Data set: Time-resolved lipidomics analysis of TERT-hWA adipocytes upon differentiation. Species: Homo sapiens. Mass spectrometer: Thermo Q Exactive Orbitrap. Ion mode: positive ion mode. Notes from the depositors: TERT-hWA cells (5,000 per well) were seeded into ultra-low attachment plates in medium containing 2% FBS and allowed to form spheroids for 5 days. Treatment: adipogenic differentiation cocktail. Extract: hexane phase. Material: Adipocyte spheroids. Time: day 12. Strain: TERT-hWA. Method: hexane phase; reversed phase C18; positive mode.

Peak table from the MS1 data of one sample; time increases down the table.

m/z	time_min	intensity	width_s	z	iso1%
429.2408	14.28	3.5e5	56	-	-
556.8607	14.28	3.2e5	675	-	-
801.5234	14.28	3.0e5	13	1	63
751.4984	14.28	2.5e5	13	1	42
544.4743	14.28	1.1e5	11	-	-
767.4711	14.28	9.6e4	11	-	-
400.8279	14.28	6.3e4	120	-	-
499.9052	14.28	4.9e4	13	-	-
727.5304	14.37	8.3e4	11	-	-
436.8709	14.37	4.5e4	51	-	-
615.4891	14.37	4.2e4	16	-	-
351.0996	14.41	1.5e5	64	-	-
720.6147	14.41	1.3e5	16	-	-
430.2442	14.41	1.1e5	259	-	-
725.5702	14.41	8.7e4	13	-	-
529.4630	14.41	8.7e4	14	-	-
271.0331	14.41	4.9e4	19	-	-
606.7875	14.41	4.2e4	21	-	-
873.5441	14.46	3.1e5	14	1	67
896.6205	14.46	2.2e5	13	1	76
823.5340	14.46	2.0e5	13	1	48
830.6372	14.46	1.5e5	13	-	-
851.5620	14.46	9.5e4	11	-	-
350.9876	14.46	5.9e4	29	-	-
553.4603	14.50	2.8e5	54	1	36
689.5128	14.50	2.1e5	22	1	42
651.8675	14.50	6.6e4	376	-	-
415.2726	14.50	5.8e4	48	-	-
887.7556	14.50	4.5e4	13	-	-
349.0605	14.50	4.3e4	16	-	-
761.5505	14.54	2.0e5	13	-	-
642.5682	14.54	1.0e5	54	1	43
763.5559	14.54	6.1e4	16	-	-
276.8788	14.54	5.5e4	48	-	-
427.8471	14.54	5.4e4	112	-	-
408.9178	14.54	4.6e4	43	-	-
513.4200	14.59	5.2e4	72	-	-
285.2985	14.59	4.0e4	19	-	-
547.4732	14.63	2.1e5	16	-	-
819.7088	14.63	1.8e5	16	1	76
